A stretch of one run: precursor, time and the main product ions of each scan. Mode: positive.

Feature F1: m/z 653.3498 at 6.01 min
pico 323.1546 intens. 29, pico 435.2451 intens. 26, pico 437.2098 intens. 23, pico 465.2474 intens. 68, pico 466.2511 intens. 28, pico 535.3548 intens. 23, pico 538.8041 intens. 32, pico 650.3686 intens. 41, pico 651.3682 intens. 26, pico 653.3521 intens. 100

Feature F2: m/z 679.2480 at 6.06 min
pico 263.0896 intens. 9, pico 335.2166 intens. 9, pico 337.1037 intens. 43, pico 337.1999 intens. 13, pico 338.1102 intens. 20, pico 365.1372 intens. 100, pico 366.1423 intens. 38, pico 467.3250 intens. 12, pico 498.3509 intens. 13, pico 541.7811 intens. 10

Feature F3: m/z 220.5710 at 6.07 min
pico 105.0334 intens. 100, pico 106.0371 intens. 14, pico 160.9872 intens. 21, pico 163.0774 intens. 13, pico 170.9977 intens. 13, pico 179.0048 intens. 25, pico 197.0138 intens. 29, pico 209.0629 intens. 52, pico 215.0224 intens. 64, pico 218.0768 intens. 17

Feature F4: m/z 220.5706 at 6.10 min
pico 105.0350 intens. 67, pico 106.0358 intens. 28, pico 107.0339 intens. 21, pico 154.9653 intens. 19, pico 160.9876 intens. 28, pico 163.0704 intens. 44, pico 179.0014 intens. 40, pico 197.0111 intens. 31, pico 209.0392 intens. 19, pico 215.0236 intens. 100

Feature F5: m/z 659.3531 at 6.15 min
pico 159.1082 intens. 14, pico 175.1244 intens. 12, pico 318.2235 intens. 21, pico 365.1363 intens. 100, pico 366.1390 intens. 30, pico 367.1440 intens. 14, pico 433.2339 intens. 12, pico 470.2366 intens. 14, pico 501.2861 intens. 13, pico 529.3987 intens. 14

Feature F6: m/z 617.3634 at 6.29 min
pico 164.0873 intens. 20, pico 319.2261 intens. 20, pico 337.1041 intens. 52, pico 337.2347 intens. 20, pico 371.1513 intens. 20, pico 400.2644 intens. 19, pico 462.2974 intens. 24, pico 507.2731 intens. 25, pico 614.8873 intens. 32, pico 617.3694 intens. 100

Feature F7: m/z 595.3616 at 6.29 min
pico 231.1433 intens. 12, pico 251.1065 intens. 10, pico 319.2234 intens. 16, pico 393.1565 intens. 10, pico 407.2150 intens. 10, pico 454.8770 intens. 11, pico 577.3898 intens. 15, pico 592.8196 intens. 10, pico 593.3763 intens. 16, pico 595.3558 intens. 100

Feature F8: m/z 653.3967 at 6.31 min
pico 173.1399 intens. 10, pico 184.0737 intens. 31, pico 243.1782 intens. 9, pico 301.1399 intens. 11, pico 407.2271 intens. 10, pico 465.2951 intens. 11, pico 609.3583 intens. 11, pico 651.3602 intens. 11, pico 651.8461 intens. 12, pico 653.4028 intens. 100

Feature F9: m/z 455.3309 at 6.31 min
pico 107.0711 intens. 14, pico 121.1012 intens. 12, pico 123.0727 intens. 13, pico 148.8320 intens. 12, pico 181.1252 intens. 13, pico 193.1625 intens. 11, pico 226.0788 intens. 12, pico 261.0876 intens. 11, pico 452.2898 intens. 12, pico 455.3347 intens. 100

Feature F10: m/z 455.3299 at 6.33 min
pico 130.0506 intens. 67, pico 133.0841 intens. 89, pico 147.0780 intens. 89, pico 159.0624 intens. 67, pico 172.0695 intens. 72, pico 369.2961 intens. 72, pico 393.2585 intens. 78, pico 422.2764 intens. 67, pico 453.1918 intens. 78, pico 453.3282 intens. 100

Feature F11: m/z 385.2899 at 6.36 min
pico 91.0548 intens. 18, pico 122.1069 intens. 19, pico 125.0980 intens. 21, pico 175.9947 intens. 19, pico 183.0358 intens. 17, pico 227.0559 intens. 18, pico 260.1262 intens. 21, pico 298.9803 intens. 17, pico 370.1715 intens. 17, pico 385.2931 intens. 100

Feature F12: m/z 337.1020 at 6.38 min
pico 95.0911 intens. 20, pico 135.1159 intens. 18, pico 157.1170 intens. 13, pico 179.0912 intens. 18, pico 256.2734 intens. 20, pico 275.1669 intens. 23, pico 319.2822 intens. 16, pico 325.3458 intens. 22, pico 335.1859 intens. 16, pico 337.1038 intens. 100

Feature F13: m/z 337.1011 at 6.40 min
pico 86.0959 intens. 19, pico 164.0233 intens. 18, pico 186.1932 intens. 17, pico 217.9336 intens. 16, pico 226.9595 intens. 15, pico 244.2364 intens. 14, pico 261.0839 intens. 14, pico 285.2638 intens. 16, pico 335.2512 intens. 11, pico 337.1028 intens. 100

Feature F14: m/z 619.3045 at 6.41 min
pico 111.0891 intens. 7, pico 291.1600 intens. 7, pico 319.2237 intens. 9, pico 366.6525 intens. 8, pico 421.2172 intens. 7, pico 468.5262 intens. 8, pico 473.2235 intens. 7, pico 499.3618 intens. 16, pico 585.3659 intens. 7, pico 619.3104 intens. 100

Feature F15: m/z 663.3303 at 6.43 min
pico 111.0470 intens. 13, pico 175.0972 intens. 14, pico 239.0909 intens. 14, pico 245.1582 intens. 13, pico 499.3622 intens. 14, pico 543.3844 intens. 16, pico 544.3461 intens. 15, pico 595.6828 intens. 14, pico 660.4158 intens. 15, pico 663.3334 intens. 100

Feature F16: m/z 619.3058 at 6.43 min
pico 239.1340 intens. 14, pico 239.1587 intens. 12, pico 241.1554 intens. 13, pico 294.1475 intens. 14, pico 321.2417 intens. 12, pico 342.3695 intens. 15, pico 499.3580 intens. 14, pico 500.3629 intens. 15, pico 617.4172 intens. 12, pico 619.3106 intens. 100

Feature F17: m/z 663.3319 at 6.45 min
pico 184.0733 intens. 58, pico 303.1122 intens. 10, pico 409.1533 intens. 10, pico 543.3784 intens. 11, pico 543.4074 intens. 11, pico 544.3954 intens. 12, pico 656.8444 intens. 10, pico 659.8386 intens. 10, pico 661.4521 intens. 16, pico 663.3333 intens. 100

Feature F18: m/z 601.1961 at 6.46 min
pico 175.1130 intens. 8, pico 233.0790 intens. 22, pico 381.0929 intens. 18, pico 382.0942 intens. 16, pico 409.1264 intens. 9, pico 479.1566 intens. 8, pico 599.0511 intens. 9, pico 599.3511 intens. 10, pico 599.4314 intens. 13, pico 601.2026 intens. 100

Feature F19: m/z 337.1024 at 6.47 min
pico 167.1422 intens. 8, pico 171.1023 intens. 7, pico 184.8941 intens. 8, pico 255.0126 intens. 7, pico 257.2084 intens. 7, pico 289.2131 intens. 9, pico 314.1822 intens. 11, pico 319.1862 intens. 7, pico 329.6707 intens. 12, pico 337.1057 intens. 100

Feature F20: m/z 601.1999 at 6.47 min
pico 123.1169 intens. 8, pico 231.1069 intens. 8, pico 233.0778 intens. 15, pico 249.1600 intens. 8, pico 339.2160 intens. 8, pico 381.0925 intens. 17, pico 479.1585 intens. 10, pico 502.6145 intens. 8, pico 518.3795 intens. 7, pico 601.2056 intens. 100

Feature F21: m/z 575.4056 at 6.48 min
pico 89.0611 intens. 9, pico 163.0741 intens. 15, pico 227.1970 intens. 8, pico 234.9434 intens. 8, pico 265.1837 intens. 7, pico 280.1779 intens. 9, pico 406.1948 intens. 9, pico 417.2300 intens. 8, pico 417.7997 intens. 8, pico 575.4132 intens. 100

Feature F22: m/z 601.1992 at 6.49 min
pico 233.0807 intens. 21, pico 249.1568 intens. 7, pico 301.2537 intens. 7, pico 363.2479 intens. 7, pico 374.1881 intens. 8, pico 381.0963 intens. 28, pico 382.0946 intens. 7, pico 438.2543 intens. 8, pico 457.2157 intens. 6, pico 601.2049 intens. 100

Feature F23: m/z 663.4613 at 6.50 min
pico 91.0548 intens. 14, pico 123.1124 intens. 15, pico 184.0721 intens. 17, pico 307.1500 intens. 13, pico 365.1407 intens. 15, pico 365.2053 intens. 14, pico 520.3044 intens. 12, pico 543.4171 intens. 26, pico 661.4147 intens. 14, pico 663.4639 intens. 100

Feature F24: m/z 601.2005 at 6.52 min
pico 214.0815 intens. 10, pico 221.1140 intens. 10, pico 233.0772 intens. 22, pico 294.1746 intens. 9, pico 381.0964 intens. 28, pico 401.7506 intens. 11, pico 479.1640 intens. 12, pico 534.6507 intens. 10, pico 598.3782 intens. 10, pico 601.2035 intens. 100

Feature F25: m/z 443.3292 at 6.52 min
pico 89.0514 intens. 9, pico 89.0646 intens. 9, pico 97.0683 intens. 9, pico 117.0890 intens. 11, pico 133.0822 intens. 10, pico 166.0903 intens. 14, pico 171.1015 intens. 9, pico 179.1174 intens. 11, pico 309.1258 intens. 9, pico 443.3329 intens. 100

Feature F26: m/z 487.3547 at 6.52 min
pico 99.0799 intens. 6, pico 121.0504 intens. 6, pico 177.1082 intens. 6, pico 188.1055 intens. 7, pico 195.0625 intens. 7, pico 295.0839 intens. 6, pico 321.1380 intens. 6, pico 406.2779 intens. 7, pico 485.3448 intens. 14, pico 487.3605 intens. 100

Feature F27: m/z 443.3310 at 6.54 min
pico 89.0589 intens. 8, pico 122.8514 intens. 9, pico 133.0867 intens. 8, pico 143.0696 intens. 7, pico 169.0859 intens. 8, pico 179.1067 intens. 8, pico 265.2606 intens. 8, pico 423.6762 intens. 8, pico 441.3114 intens. 7, pico 443.3351 intens. 100

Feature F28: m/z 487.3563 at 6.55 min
pico 127.1395 intens. 6, pico 215.1871 intens. 7, pico 325.2011 intens. 7, pico 368.2818 intens. 6, pico 398.7344 intens. 7, pico 435.2148 intens. 6, pico 466.7681 intens. 6, pico 467.3319 intens. 7, pico 485.2329 intens. 7, pico 487.3598 intens. 100

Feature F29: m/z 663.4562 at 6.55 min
pico 111.0406 intens. 8, pico 240.2345 intens. 8, pico 265.1633 intens. 8, pico 324.7093 intens. 10, pico 368.1481 intens. 9, pico 380.2478 intens. 8, pico 455.2874 intens. 9, pico 487.3672 intens. 8, pico 661.4256 intens. 8, pico 663.4637 intens. 100

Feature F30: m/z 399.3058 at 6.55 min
pico 85.0641 intens. 13, pico 97.1015 intens. 18, pico 237.0810 intens. 15, pico 291.1785 intens. 17, pico 319.2278 intens. 14, pico 365.2764 intens. 17, pico 370.7050 intens. 17, pico 380.2401 intens. 17, pico 397.2938 intens. 13, pico 399.3065 intens. 100

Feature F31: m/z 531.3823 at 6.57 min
pico 171.1170 intens. 7, pico 195.1263 intens. 6, pico 207.0508 intens. 5, pico 261.1574 intens. 6, pico 351.1840 intens. 6, pico 415.2986 intens. 7, pico 461.0035 intens. 6, pico 501.4838 intens. 6, pico 521.3163 intens. 6, pico 531.3861 intens. 100

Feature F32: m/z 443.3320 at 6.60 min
pico 89.0578 intens. 9, pico 223.0104 intens. 4, pico 279.2645 intens. 4, pico 297.0474 intens. 4, pico 328.0555 intens. 4, pico 333.0956 intens. 5, pico 365.6765 intens. 4, pico 426.3452 intens. 5, pico 437.1784 intens. 4, pico 443.3315 intens. 100

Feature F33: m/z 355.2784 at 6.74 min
pico 87.0260 intens. 10, pico 123.1189 intens. 10, pico 153.1334 intens. 10, pico 181.0579 intens. 7, pico 192.0041 intens. 7, pico 277.0958 intens. 7, pico 339.2667 intens. 9, pico 353.2289 intens. 8, pico 353.2589 intens. 8, pico 355.2833 intens. 100

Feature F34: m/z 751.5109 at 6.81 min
pico 184.0718 intens. 10, pico 243.2914 intens. 12, pico 365.1139 intens. 9, pico 388.2790 intens. 10, pico 418.1659 intens. 13, pico 436.2679 intens. 10, pico 588.2319 intens. 9, pico 655.3661 intens. 9, pico 749.4510 intens. 13, pico 751.5204 intens. 100

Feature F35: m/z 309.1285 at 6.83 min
pico 91.0530 intens. 7, pico 109.1021 intens. 7, pico 133.1004 intens. 9, pico 151.0585 intens. 7, pico 218.8552 intens. 9, pico 220.8779 intens. 7, pico 263.1027 intens. 8, pico 291.2557 intens. 7, pico 307.2285 intens. 9, pico 309.1306 intens. 100

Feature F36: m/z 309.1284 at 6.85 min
pico 85.1009 intens. 4, pico 95.0831 intens. 3, pico 113.1109 intens. 5, pico 116.1149 intens. 4, pico 134.9952 intens. 5, pico 149.0965 intens. 4, pico 177.1241 intens. 5, pico 273.2503 intens. 3, pico 307.1477 intens. 4, pico 309.1302 intens. 100

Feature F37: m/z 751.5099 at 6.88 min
pico 123.0836 intens. 3, pico 159.1127 intens. 3, pico 190.1105 intens. 3, pico 228.1342 intens. 3, pico 327.1873 intens. 3, pico 349.2544 intens. 3, pico 385.1849 intens. 3, pico 442.1859 intens. 3, pico 736.4233 intens. 3, pico 751.5170 intens. 100

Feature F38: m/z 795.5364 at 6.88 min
pico 107.0792 intens. 6, pico 133.0933 intens. 6, pico 187.1511 intens. 7, pico 257.0677 intens. 6, pico 427.3540 intens. 7, pico 463.2522 intens. 6, pico 495.3363 intens. 6, pico 502.0783 intens. 7, pico 793.5191 intens. 6, pico 795.5420 intens. 100

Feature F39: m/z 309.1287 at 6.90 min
pico 167.0724 intens. 7, pico 199.1531 intens. 8, pico 211.0043 intens. 7, pico 214.9393 intens. 6, pico 218.8676 intens. 8, pico 237.1091 intens. 6, pico 255.1075 intens. 7, pico 267.1391 intens. 11, pico 307.2265 intens. 14, pico 309.1308 intens. 100

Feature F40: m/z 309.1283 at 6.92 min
pico 89.9389 intens. 5, pico 111.0429 intens. 5, pico 113.0560 intens. 7, pico 121.1009 intens. 6, pico 198.0950 intens. 8, pico 288.0758 intens. 5, pico 291.1973 intens. 5, pico 307.1755 intens. 6, pico 307.2593 intens. 7, pico 309.1304 intens. 100

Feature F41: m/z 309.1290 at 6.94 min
pico 111.0851 intens. 3, pico 139.1105 intens. 4, pico 153.0033 intens. 3, pico 190.1273 intens. 3, pico 194.0632 intens. 4, pico 284.2127 intens. 5, pico 293.2815 intens. 3, pico 298.2372 intens. 3, pico 307.1518 intens. 3, pico 309.1320 intens. 100

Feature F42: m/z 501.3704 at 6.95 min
pico 95.0524 intens. 97, pico 153.0501 intens. 81, pico 190.0779 intens. 97, pico 190.1163 intens. 87, pico 213.1393 intens. 90, pico 261.1071 intens. 94, pico 287.0432 intens. 90, pico 336.2592 intens. 100, pico 453.2817 intens. 100, pico 492.2881 intens. 87

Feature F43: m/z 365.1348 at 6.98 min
pico 93.0573 intens. 18, pico 172.9985 intens. 21, pico 223.1479 intens. 19, pico 267.0941 intens. 24, pico 319.1508 intens. 19, pico 321.1534 intens. 18, pico 336.6682 intens. 24, pico 339.1758 intens. 77, pico 344.1794 intens. 39, pico 365.1339 intens. 100

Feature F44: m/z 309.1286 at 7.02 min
pico 81.0716 intens. 9, pico 171.1150 intens. 5, pico 183.1031 intens. 6, pico 228.0713 intens. 5, pico 237.8767 intens. 6, pico 276.8775 intens. 14, pico 306.0914 intens. 6, pico 307.1760 intens. 6, pico 307.2632 intens. 6, pico 309.1313 intens. 100

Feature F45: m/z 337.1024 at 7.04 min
pico 96.9370 intens. 15, pico 117.0569 intens. 13, pico 157.1019 intens. 11, pico 217.7720 intens. 10, pico 237.0202 intens. 15, pico 301.0876 intens. 12, pico 318.7021 intens. 11, pico 319.2961 intens. 11, pico 335.2563 intens. 58, pico 337.1029 intens. 100

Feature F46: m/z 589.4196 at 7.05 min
pico 133.0851 intens. 43, pico 193.1179 intens. 28, pico 196.1769 intens. 32, pico 199.0913 intens. 29, pico 234.0861 intens. 31, pico 337.1175 intens. 30, pico 375.2209 intens. 34, pico 443.2040 intens. 28, pico 457.3394 intens. 33, pico 589.4275 intens. 100

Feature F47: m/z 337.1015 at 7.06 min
pico 109.0894 intens. 15, pico 134.0876 intens. 13, pico 158.9970 intens. 11, pico 245.0804 intens. 17, pico 266.0757 intens. 13, pico 298.0679 intens. 14, pico 303.1747 intens. 23, pico 317.1892 intens. 14, pico 335.2484 intens. 15, pico 337.1055 intens. 100

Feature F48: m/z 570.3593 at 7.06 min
pico 107.0543 intens. 11, pico 283.1740 intens. 18, pico 307.2103 intens. 11, pico 376.9818 intens. 14, pico 463.2646 intens. 13, pico 470.2906 intens. 16, pico 565.0626 intens. 12, pico 567.3504 intens. 16, pico 567.8919 intens. 18, pico 570.3677 intens. 100

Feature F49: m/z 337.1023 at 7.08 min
pico 177.0024 intens. 10, pico 275.2326 intens. 12, pico 278.2473 intens. 11, pico 279.2515 intens. 11, pico 291.8399 intens. 9, pico 299.0108 intens. 9, pico 313.6771 intens. 10, pico 335.2110 intens. 10, pico 335.2527 intens. 16, pico 337.1056 intens. 100

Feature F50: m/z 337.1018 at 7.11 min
pico 153.1311 intens. 14, pico 169.9575 intens. 14, pico 187.9146 intens. 13, pico 209.1686 intens. 18, pico 237.1061 intens. 13, pico 242.0968 intens. 14, pico 277.1888 intens. 12, pico 326.7119 intens. 21, pico 328.6947 intens. 24, pico 337.1047 intens. 100

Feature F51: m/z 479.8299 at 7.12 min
pico 133.0834 intens. 37, pico 177.1122 intens. 100, pico 188.1058 intens. 33, pico 210.1201 intens. 56, pico 232.1341 intens. 30, pico 289.1552 intens. 42, pico 330.2346 intens. 32, pico 471.3162 intens. 48, pico 477.1828 intens. 31, pico 479.8358 intens. 44

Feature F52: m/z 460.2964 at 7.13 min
pico 89.0625 intens. 26, pico 310.2365 intens. 16, pico 351.1947 intens. 20, pico 441.3073 intens. 15, pico 449.2997 intens. 19, pico 457.3526 intens. 33, pico 457.7523 intens. 15, pico 457.7967 intens. 22, pico 458.3584 intens. 23, pico 460.2983 intens. 100

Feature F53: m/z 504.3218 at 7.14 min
pico 142.1687 intens. 32, pico 235.0897 intens. 24, pico 323.1439 intens. 26, pico 378.6971 intens. 31, pico 388.1925 intens. 32, pico 404.2221 intens. 27, pico 493.8350 intens. 24, pico 501.3766 intens. 71, pico 502.3711 intens. 27, pico 504.3205 intens. 100

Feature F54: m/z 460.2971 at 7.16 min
pico 85.1021 intens. 10, pico 133.0850 intens. 11, pico 178.1196 intens. 9, pico 188.1029 intens. 9, pico 377.2104 intens. 10, pico 423.1935 intens. 9, pico 449.3137 intens. 17, pico 457.3357 intens. 13, pico 457.7935 intens. 15, pico 460.2975 intens. 100

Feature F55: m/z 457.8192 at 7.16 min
pico 85.1065 intens. 62, pico 89.0628 intens. 69, pico 127.1513 intens. 62, pico 133.0857 intens. 100, pico 134.0886 intens. 65, pico 197.2202 intens. 69, pico 210.8076 intens. 60, pico 221.1469 intens. 55, pico 283.1688 intens. 100, pico 450.2837 intens. 55

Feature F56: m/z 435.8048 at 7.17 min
pico 85.1076 intens. 43, pico 89.0598 intens. 88, pico 99.1216 intens. 46, pico 198.2268 intens. 43, pico 286.2232 intens. 52, pico 369.7516 intens. 43, pico 377.2137 intens. 61, pico 427.2988 intens. 100, pico 433.1036 intens. 43, pico 435.7994 intens. 45

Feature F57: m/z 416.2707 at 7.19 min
pico 89.0591 intens. 31, pico 97.0978 intens. 27, pico 177.1111 intens. 32, pico 221.1380 intens. 25, pico 290.2229 intens. 26, pico 299.2589 intens. 25, pico 329.1967 intens. 28, pico 414.2692 intens. 39, pico 414.3283 intens. 48, pico 416.2722 intens. 100

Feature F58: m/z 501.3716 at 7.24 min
pico 124.1129 intens. 13, pico 225.1089 intens. 11, pico 240.2284 intens. 10, pico 245.1331 intens. 10, pico 267.1876 intens. 10, pico 337.1019 intens. 10, pico 432.1875 intens. 12, pico 465.3625 intens. 11, pico 499.3745 intens. 11, pico 501.3763 intens. 100

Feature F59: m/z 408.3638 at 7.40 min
pico 111.1206 intens. 26, pico 133.0787 intens. 28, pico 134.0900 intens. 34, pico 143.0034 intens. 27, pico 151.0999 intens. 35, pico 177.1096 intens. 27, pico 195.1245 intens. 31, pico 241.2464 intens. 27, pico 391.3422 intens. 100, pico 392.3433 intens. 38

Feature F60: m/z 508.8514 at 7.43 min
pico 89.0600 intens. 63, pico 134.0879 intens. 59, pico 177.1109 intens. 80, pico 271.1943 intens. 56, pico 276.2683 intens. 61, pico 299.3042 intens. 100, pico 377.2163 intens. 85, pico 486.3058 intens. 57, pico 500.8368 intens. 67, pico 501.3595 intens. 61

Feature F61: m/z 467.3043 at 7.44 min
pico 85.0991 intens. 15, pico 89.0609 intens. 26, pico 133.0863 intens. 15, pico 156.1809 intens. 15, pico 332.2061 intens. 15, pico 351.2032 intens. 27, pico 359.2580 intens. 15, pico 456.3157 intens. 20, pico 465.3717 intens. 16, pico 467.3088 intens. 100

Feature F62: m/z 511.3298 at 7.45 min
pico 109.0977 intens. 63, pico 161.1184 intens. 63, pico 227.0825 intens. 67, pico 243.1141 intens. 78, pico 272.2245 intens. 74, pico 309.2067 intens. 59, pico 416.2495 intens. 61, pico 481.2587 intens. 72, pico 491.7921 intens. 63, pico 493.4156 intens. 100

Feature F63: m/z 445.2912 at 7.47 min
pico 89.0603 intens. 24, pico 133.0887 intens. 12, pico 134.0876 intens. 13, pico 167.0879 intens. 17, pico 177.1149 intens. 11, pico 329.6955 intens. 18, pico 393.2072 intens. 12, pico 416.2496 intens. 12, pico 442.2862 intens. 12, pico 445.2932 intens. 100

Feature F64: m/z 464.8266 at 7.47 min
pico 99.0443 intens. 100, pico 134.0922 intens. 92, pico 232.1314 intens. 79, pico 251.0809 intens. 79, pico 332.0900 intens. 87, pico 348.0494 intens. 85, pico 381.3484 intens. 79, pico 449.3503 intens. 95, pico 457.9139 intens. 95, pico 464.8307 intens. 92

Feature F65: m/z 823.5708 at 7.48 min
pico 133.0864 intens. 2, pico 134.0945 intens. 2, pico 222.1283 intens. 2, pico 323.1472 intens. 2, pico 410.3549 intens. 2, pico 449.2448 intens. 2, pico 623.7550 intens. 2, pico 819.6205 intens. 2, pico 821.9198 intens. 2, pico 823.5749 intens. 100

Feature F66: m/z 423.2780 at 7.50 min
pico 195.1182 intens. 15, pico 209.1287 intens. 15, pico 265.1645 intens. 13, pico 305.1587 intens. 13, pico 310.2099 intens. 13, pico 339.1209 intens. 20, pico 379.1048 intens. 13, pico 403.2184 intens. 14, pico 420.7706 intens. 17, pico 423.2834 intens. 100

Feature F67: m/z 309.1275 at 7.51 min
pico 109.1043 intens. 4, pico 162.9060 intens. 5, pico 163.0993 intens. 3, pico 185.1491 intens. 5, pico 270.2608 intens. 2, pico 276.8714 intens. 3, pico 304.9433 intens. 3, pico 307.1975 intens. 5, pico 309.1296 intens. 100

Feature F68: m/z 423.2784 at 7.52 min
pico 83.0942 intens. 55, pico 163.0230 intens. 50, pico 217.1970 intens. 43, pico 267.8109 intens. 53, pico 277.1565 intens. 48, pico 284.8108 intens. 43, pico 341.2884 intens. 47, pico 342.7026 intens. 55, pico 376.9600 intens. 48, pico 421.2975 intens. 100

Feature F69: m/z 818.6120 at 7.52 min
pico 118.1002 intens. 91, pico 133.0914 intens. 94, pico 184.8755 intens. 100, pico 211.2394 intens. 74, pico 223.1511 intens. 77, pico 299.2977 intens. 77, pico 351.2231 intens. 86, pico 353.2676 intens. 83, pico 715.3237 intens. 77, pico 815.0499 intens. 80

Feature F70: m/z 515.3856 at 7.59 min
pico 129.0489 intens. 3, pico 133.0774 intens. 4, pico 153.9950 intens. 3, pico 183.1112 intens. 3, pico 192.1866 intens. 3, pico 203.1414 intens. 3, pico 262.1182 intens. 3, pico 355.1710 intens. 3, pico 481.3120 intens. 3, pico 515.3914 intens. 100

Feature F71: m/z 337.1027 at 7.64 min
pico 137.0813 intens. 7, pico 153.9948 intens. 6, pico 220.0526 intens. 11, pico 295.1871 intens. 8, pico 313.1908 intens. 7, pico 318.1833 intens. 5, pico 335.2368 intens. 5, pico 337.1052 intens. 100

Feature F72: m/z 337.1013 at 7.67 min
pico 157.1244 intens. 7, pico 294.1479 intens. 9, pico 335.1201 intens. 7, pico 335.2517 intens. 6, pico 337.1048 intens. 100

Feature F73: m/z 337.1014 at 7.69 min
pico 101.0682 intens. 22, pico 103.0539 intens. 20, pico 297.8963 intens. 14, pico 298.0751 intens. 15, pico 305.1129 intens. 16, pico 315.2347 intens. 10, pico 321.3171 intens. 20, pico 335.1821 intens. 13, pico 335.2441 intens. 24, pico 337.1033 intens. 100

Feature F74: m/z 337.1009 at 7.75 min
pico 181.0527 intens. 11, pico 223.0257 intens. 14, pico 265.0117 intens. 12, pico 265.1057 intens. 14, pico 295.1667 intens. 10, pico 317.2358 intens. 14, pico 317.3351 intens. 15, pico 318.3079 intens. 10, pico 335.1859 intens. 19, pico 337.1057 intens. 100

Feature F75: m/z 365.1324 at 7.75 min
pico 339.1902 intens. 13, pico 347.0696 intens. 11, pico 361.1255 intens. 10, pico 363.1986 intens. 15, pico 365.1350 intens. 100

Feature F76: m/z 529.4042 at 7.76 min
pico 90.0656 intens. 21, pico 95.0853 intens. 14, pico 107.0875 intens. 15, pico 162.9082 intens. 14, pico 196.1353 intens. 12, pico 406.3511 intens. 18, pico 486.3493 intens. 12, pico 487.3995 intens. 12, pico 526.3886 intens. 16, pico 529.4109 intens. 100

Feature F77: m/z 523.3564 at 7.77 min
pico 127.0770 intens. 15, pico 141.0951 intens. 15, pico 191.1224 intens. 14, pico 211.0895 intens. 19, pico 239.1869 intens. 20, pico 449.0638 intens. 21, pico 460.1544 intens. 16, pico 505.3370 intens. 24, pico 521.3445 intens. 30, pico 523.3584 intens. 100

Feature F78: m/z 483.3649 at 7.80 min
pico 125.1114 intens. 69, pico 126.0979 intens. 66, pico 155.1016 intens. 77, pico 177.1166 intens. 77, pico 184.8887 intens. 100, pico 227.1309 intens. 71, pico 229.9790 intens. 80, pico 349.1691 intens. 60, pico 405.3606 intens. 71, pico 481.3731 intens. 69

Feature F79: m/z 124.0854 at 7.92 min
pico 84.0553 intens. 24, pico 124.0856 intens. 100

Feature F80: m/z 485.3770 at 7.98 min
pico 116.1216 intens. 11, pico 174.1580 intens. 11, pico 195.1241 intens. 11, pico 233.1731 intens. 11, pico 303.8517 intens. 8, pico 311.2380 intens. 17, pico 370.7866 intens. 8, pico 380.2101 intens. 8, pico 482.8071 intens. 9, pico 485.3800 intens. 100

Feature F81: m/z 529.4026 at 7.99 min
pico 152.9735 intens. 21, pico 177.0529 intens. 28, pico 184.8886 intens. 26, pico 257.1317 intens. 17, pico 281.2488 intens. 18, pico 449.2663 intens. 18, pico 508.3676 intens. 17, pico 520.7633 intens. 17, pico 527.3445 intens. 18, pico 529.4044 intens. 100

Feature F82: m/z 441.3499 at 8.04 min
pico 179.0600 intens. 100, pico 203.1763 intens. 76, pico 205.1910 intens. 92, pico 235.0969 intens. 59, pico 239.1633 intens. 57, pico 291.2057 intens. 65, pico 361.3352 intens. 59, pico 417.2600 intens. 84, pico 419.1456 intens. 84, pico 425.7191 intens. 57

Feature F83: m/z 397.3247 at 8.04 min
pico 296.2981 intens. 100, pico 310.8459 intens. 72, pico 325.1819 intens. 41, pico 340.8441 intens. 59, pico 350.8321 intens. 76, pico 373.2080 intens. 86, pico 378.2610 intens. 97, pico 378.3269 intens. 45, pico 395.2456 intens. 69, pico 395.2970 intens. 45

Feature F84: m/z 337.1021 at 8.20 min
pico 83.0903 intens. 6, pico 162.8979 intens. 5, pico 169.0344 intens. 6, pico 200.8627 intens. 6, pico 251.2071 intens. 7, pico 252.8479 intens. 4, pico 279.0918 intens. 8, pico 335.1418 intens. 7, pico 335.1782 intens. 11, pico 337.1056 intens. 100

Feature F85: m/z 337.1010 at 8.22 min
pico 174.1423 intens. 4, pico 189.0522 intens. 6, pico 255.8751 intens. 4, pico 256.2639 intens. 4, pico 257.0678 intens. 5, pico 261.2130 intens. 7, pico 291.2113 intens. 4, pico 321.3173 intens. 5, pico 335.1896 intens. 6, pico 337.1038 intens. 100

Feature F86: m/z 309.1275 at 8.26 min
pico 109.0602 intens. 7, pico 123.0746 intens. 7, pico 163.1138 intens. 7, pico 200.8596 intens. 9, pico 209.1136 intens. 9, pico 241.2173 intens. 10, pico 272.8785 intens. 5, pico 286.1084 intens. 7, pico 307.0740 intens. 4, pico 309.1295 intens. 100

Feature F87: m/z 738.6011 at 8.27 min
pico 117.0890 intens. 16, pico 145.1205 intens. 100, pico 175.1313 intens. 16, pico 433.3473 intens. 21, pico 434.3541 intens. 20, pico 526.3542 intens. 16, pico 609.4334 intens. 25, pico 649.5267 intens. 16, pico 735.4830 intens. 22, pico 738.5963 intens. 28

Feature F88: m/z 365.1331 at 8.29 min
pico 163.0706 intens. 20, pico 175.0286 intens. 24, pico 184.8774 intens. 24, pico 208.8803 intens. 20, pico 265.1473 intens. 20, pico 267.1584 intens. 17, pico 281.1647 intens. 29, pico 317.3202 intens. 22, pico 318.9470 intens. 29, pico 365.1351 intens. 100

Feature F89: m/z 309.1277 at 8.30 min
pico 219.8721 intens. 11, pico 247.2048 intens. 7, pico 309.1293 intens. 100

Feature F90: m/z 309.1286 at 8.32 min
pico 160.9188 intens. 8, pico 200.8598 intens. 8, pico 226.1412 intens. 7, pico 276.8738 intens. 6, pico 307.2208 intens. 6, pico 309.1300 intens. 100

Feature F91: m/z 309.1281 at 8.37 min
pico 236.8857 intens. 5, pico 286.9081 intens. 6, pico 290.8954 intens. 3, pico 307.1552 intens. 8, pico 309.1314 intens. 100

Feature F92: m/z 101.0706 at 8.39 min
pico 91.5018 intens. 18, pico 101.0707 intens. 100

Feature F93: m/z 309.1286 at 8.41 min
pico 191.0011 intens. 5, pico 192.0705 intens. 5, pico 225.8449 intens. 2, pico 292.2281 intens. 5, pico 293.1650 intens. 4, pico 293.2025 intens. 4, pico 309.1307 intens. 100

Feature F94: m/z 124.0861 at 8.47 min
pico 83.0613 intens. 14, pico 124.0856 intens. 100

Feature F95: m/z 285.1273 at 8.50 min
pico 84.0808 intens. 97, pico 113.0582 intens. 100, pico 183.0463 intens. 79, pico 216.9293 intens. 85, pico 240.2287 intens. 47, pico 244.8872 intens. 44, pico 258.9004 intens. 71, pico 261.8889 intens. 71, pico 266.2773 intens. 56, pico 279.9008 intens. 68

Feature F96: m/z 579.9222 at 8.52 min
pico 75.0449 intens. 58, pico 108.0854 intens. 55, pico 115.1126 intens. 81, pico 117.0906 intens. 85, pico 173.1566 intens. 88, pico 214.1524 intens. 64, pico 243.1780 intens. 100, pico 253.2891 intens. 55, pico 269.7274 intens. 60, pico 505.3367 intens. 57

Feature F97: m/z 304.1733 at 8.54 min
pico 97.1021 intens. 21, pico 113.0602 intens. 100, pico 190.0176 intens. 16, pico 222.8597 intens. 14, pico 252.8994 intens. 12, pico 261.8447 intens. 26, pico 261.8994 intens. 13, pico 279.9068 intens. 20, pico 285.2041 intens. 26, pico 287.1986 intens. 17

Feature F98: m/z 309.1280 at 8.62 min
pico 185.8704 intens. 4, pico 268.3030 intens. 5, pico 273.1788 intens. 7, pico 309.1302 intens. 100

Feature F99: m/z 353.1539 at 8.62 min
pico 176.9892 intens. 20, pico 216.9264 intens. 11, pico 284.9008 intens. 12, pico 285.8697 intens. 15, pico 287.0966 intens. 21, pico 293.2843 intens. 14, pico 334.3039 intens. 21, pico 351.1772 intens. 20, pico 351.2164 intens. 35, pico 353.1574 intens. 100

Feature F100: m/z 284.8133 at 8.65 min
pico 113.0519 intens. 86, pico 199.0942 intens. 83, pico 202.8575 intens. 76, pico 210.8801 intens. 69, pico 240.9177 intens. 69, pico 256.8857 intens. 97, pico 265.1575 intens. 100, pico 279.9077 intens. 66, pico 280.9115 intens. 76, pico 283.2930 intens. 90

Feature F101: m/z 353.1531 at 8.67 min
pico 175.1342 intens. 16, pico 200.8684 intens. 17, pico 207.2003 intens. 22, pico 309.2174 intens. 15, pico 324.0214 intens. 17, pico 336.2913 intens. 14, pico 351.1661 intens. 15, pico 351.2108 intens. 23, pico 353.1573 intens. 100

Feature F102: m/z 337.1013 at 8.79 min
pico 184.8944 intens. 4, pico 200.9339 intens. 4, pico 218.8672 intens. 7, pico 272.3010 intens. 6, pico 277.1133 intens. 7, pico 303.2000 intens. 6, pico 319.1618 intens. 7, pico 321.1751 intens. 5, pico 335.2161 intens. 5, pico 337.1054 intens. 100

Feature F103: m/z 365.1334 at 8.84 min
pico 95.0873 intens. 17, pico 151.0987 intens. 20, pico 184.8888 intens. 21, pico 221.2065 intens. 17, pico 224.1068 intens. 15, pico 243.1004 intens. 17, pico 274.0780 intens. 13, pico 325.2023 intens. 17, pico 341.8105 intens. 13, pico 365.1362 intens. 100

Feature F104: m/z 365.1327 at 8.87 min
pico 80.9928 intens. 68, pico 203.0565 intens. 51, pico 207.8003 intens. 16, pico 244.8442 intens. 78, pico 363.2142 intens. 100

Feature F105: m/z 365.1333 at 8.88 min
pico 80.9442 intens. 11, pico 158.9633 intens. 12, pico 190.8883 intens. 9, pico 195.0629 intens. 10, pico 209.0822 intens. 10, pico 225.0078 intens. 11, pico 239.2268 intens. 10, pico 242.8287 intens. 7, pico 363.2098 intens. 11, pico 365.1351 intens. 100

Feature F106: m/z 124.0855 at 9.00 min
pico 85.8838 intens. 4, pico 124.0868 intens. 100

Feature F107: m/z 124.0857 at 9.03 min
pico 107.0645 intens. 10, pico 124.0868 intens. 100

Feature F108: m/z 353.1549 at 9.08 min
pico 87.0504 intens. 13, pico 136.9907 intens. 17, pico 158.9674 intens. 14, pico 162.1038 intens. 14, pico 188.9101 intens. 13, pico 242.8540 intens. 14, pico 255.1815 intens. 12, pico 351.2083 intens. 15, pico 351.2528 intens. 14, pico 353.1546 intens. 100

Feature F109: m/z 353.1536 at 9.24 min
pico 319.2258 intens. 18, pico 351.2149 intens. 66, pico 353.1566 intens. 100

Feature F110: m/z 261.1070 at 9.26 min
pico 109.0753 intens. 9, pico 124.0847 intens. 24, pico 212.8839 intens. 10, pico 216.1331 intens. 22, pico 225.1131 intens. 25, pico 243.1710 intens. 12, pico 261.1106 intens. 100

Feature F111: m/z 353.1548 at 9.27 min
pico 220.2159 intens. 13, pico 226.9514 intens. 8, pico 295.1505 intens. 13, pico 302.8190 intens. 14, pico 333.1964 intens. 14, pico 334.2068 intens. 12, pico 351.1637 intens. 11, pico 351.2112 intens. 36, pico 351.2533 intens. 13, pico 353.1596 intens. 100

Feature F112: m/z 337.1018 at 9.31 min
pico 114.0645 intens. 5, pico 139.0379 intens. 8, pico 150.0666 intens. 7, pico 190.9109 intens. 6, pico 269.1325 intens. 5, pico 270.9750 intens. 4, pico 279.1582 intens. 7, pico 332.9336 intens. 4, pico 335.3617 intens. 4, pico 337.1052 intens. 100

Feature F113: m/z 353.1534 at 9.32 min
pico 218.9232 intens. 12, pico 219.0499 intens. 9, pico 279.1793 intens. 6, pico 289.2238 intens. 13, pico 307.1487 intens. 11, pico 315.0341 intens. 11, pico 351.1746 intens. 17, pico 351.2127 intens. 31, pico 353.1573 intens. 100

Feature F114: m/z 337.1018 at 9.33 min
pico 145.1287 intens. 7, pico 152.9960 intens. 6, pico 319.2828 intens. 5, pico 321.8607 intens. 7, pico 322.0930 intens. 4, pico 322.2646 intens. 5, pico 322.8118 intens. 5, pico 334.4105 intens. 3, pico 335.2147 intens. 6, pico 337.1041 intens. 100

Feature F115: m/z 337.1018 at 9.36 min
pico 90.0620 intens. 5, pico 193.1212 intens. 5, pico 208.9100 intens. 4, pico 232.8483 intens. 2, pico 247.1057 intens. 5, pico 297.0246 intens. 4, pico 321.1394 intens. 3, pico 335.1827 intens. 3, pico 335.2121 intens. 5, pico 337.1057 intens. 100

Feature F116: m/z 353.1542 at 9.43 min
pico 127.1109 intens. 14, pico 183.0980 intens. 21, pico 184.9891 intens. 17, pico 254.1391 intens. 17, pico 351.1782 intens. 24, pico 351.2138 intens. 26, pico 353.1571 intens. 100

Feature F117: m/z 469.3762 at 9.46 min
pico 173.1557 intens. 23, pico 239.1380 intens. 26, pico 267.1463 intens. 22, pico 329.1614 intens. 20, pico 362.1751 intens. 25, pico 365.6550 intens. 21, pico 399.3290 intens. 20, pico 467.3556 intens. 18, pico 467.4115 intens. 24, pico 469.3766 intens. 100

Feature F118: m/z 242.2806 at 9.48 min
pico 167.9775 intens. 16, pico 242.2840 intens. 100

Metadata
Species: Homo sapiens
MS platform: maXis
Clinical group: healthy
Method: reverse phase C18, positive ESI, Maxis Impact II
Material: skin swab, armpit
Time: Week 4
Project: Lululemon clothes study
